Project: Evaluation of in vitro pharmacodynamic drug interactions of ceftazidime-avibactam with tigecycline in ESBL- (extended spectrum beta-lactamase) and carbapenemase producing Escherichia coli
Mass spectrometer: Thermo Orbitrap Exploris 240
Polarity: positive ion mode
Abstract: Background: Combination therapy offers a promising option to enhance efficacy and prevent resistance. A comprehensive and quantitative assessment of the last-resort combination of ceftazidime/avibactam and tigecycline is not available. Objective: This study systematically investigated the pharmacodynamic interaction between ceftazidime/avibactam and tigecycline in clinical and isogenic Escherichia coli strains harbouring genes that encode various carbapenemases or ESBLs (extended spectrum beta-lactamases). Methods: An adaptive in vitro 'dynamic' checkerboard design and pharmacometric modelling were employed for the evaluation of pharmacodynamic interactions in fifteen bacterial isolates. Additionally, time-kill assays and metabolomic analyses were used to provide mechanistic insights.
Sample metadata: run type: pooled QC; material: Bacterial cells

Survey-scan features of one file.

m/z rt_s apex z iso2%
596.3394 336 1.7e6 - -
212.1393 336 1.6e6 1 -
575.3217 336 1.3e6 1 -
669.3599 336 8.8e5 1 -
274.1874 336 6.6e5 - -
467.2611 336 6.1e5 - -
118.0835 338 1.4e6 - -
182.0811 338 1.0e6 - -
344.1927 339 9.0e5 - -
521.2602 339 7.5e5 1 -
589.3224 339 7.3e5 1 -
644.3317 339 6.8e5 1 -
408.2128 339 6.5e5 1 -
118.0685 339 6.3e5 - -
296.1623 339 5.1e5 - -
70.0651 340 2.9e6 - -
597.3436 340 6.0e5 1 -
452.2501 343 3.0e6 1 -
255.1584 343 1.1e6 - -
378.2022 344 2.7e6 - -
358.1608 344 1.1e6 1 -
132.1053 344 5.0e5 - -
227.1025 345 4.0e6 1 -
488.3187 345 1.9e6 1 -
377.1852 346 1.3e6 1 -
454.2657 346 9.4e5 1 -
257.1469 346 7.9e5 - -
215.1306 348 3.4e6 - -
70.0638 348 2.6e6 - -
314.2184 348 4.1e6 1 8
215.0942 348 1.5e6 - -
329.1494 348 1.3e6 - -
379.2055 348 7.1e5 - -
146.0600 348 5.4e5 - -
237.1234 349 3.5e6 1 -
431.2975 349 3.5e6 1 -
546.3493 349 3.3e6 1 -
577.2974 349 1.5e6 1 -
340.1841 349 1.2e6 - -
215.1263 349 8.6e5 - -
182.0810 349 6.2e5 - -
131.1178 350 1.1e6 - -
592.3333 350 9.5e5 1 -
320.1636 350 5.5e5 - -
150.0582 351 6.4e6 - -
441.2342 351 1.7e6 1 -
329.1342 351 9.3e5 1 -
253.0946 351 5.3e5 - -
356.1581 352 2.0e6 1 -
169.1334 352 1.4e6 - -
447.2235 352 1.0e6 1 -
603.3705 352 9.1e5 1 -
228.4165 352 7.3e5 - -
390.2346 352 6.3e5 - -
465.2815 352 5.0e5 - -
374.2284 353 4.0e6 1 -
141.0657 353 2.3e6 - -
588.3598 353 1.6e6 1 -
574.3440 353 1.5e6 - -
429.2705 353 1.3e6 1 -
215.1499 353 1.2e6 - -
182.0811 353 1.2e6 - -
288.1914 354 1.6e6 - -
502.3232 354 1.3e6 - -
500.2235 354 7.8e5 - -
215.1180 354 6.0e5 - -
215.1584 354 5.8e5 - -
500.3075 355 2.1e6 1 -
611.3755 355 9.9e5 - -
308.1579 355 5.6e5 - -
512.2710 355 5.0e5 - -
566.3169 356 1.7e6 1 -
617.3861 356 9.4e5 1 -
324.1318 356 7.8e5 - -
352.1865 356 7.8e5 1 -
427.2549 356 6.7e5 - -
435.2001 356 6.2e5 1 -
488.3074 357 3.2e6 1 -
495.2809 357 2.2e6 1 -
302.1497 357 1.6e6 1 -
136.0756 357 1.2e6 - -
559.3443 357 9.1e5 - -
630.3162 357 9.0e5 - -
370.1737 357 6.8e5 - -
273.1556 357 6.6e5 - -
395.1690 357 6.5e5 - -
274.1760 358 2.3e6 - -
76.0756 358 1.6e6 - -
144.1018 358 9.7e5 - -
344.1450 358 6.6e5 - -
383.1924 358 5.3e5 - -
357.2130 359 5.0e6 1 -
152.0540 359 4.5e6 - -
397.2444 359 2.2e6 1 -
114.0912 359 6.4e5 - -
431.2496 359 5.3e5 - -
213.1598 359 4.9e5 - -
131.1178 360 3.3e6 - -
578.3212 360 2.3e6 1 -
681.3842 360 9.0e5 1 -
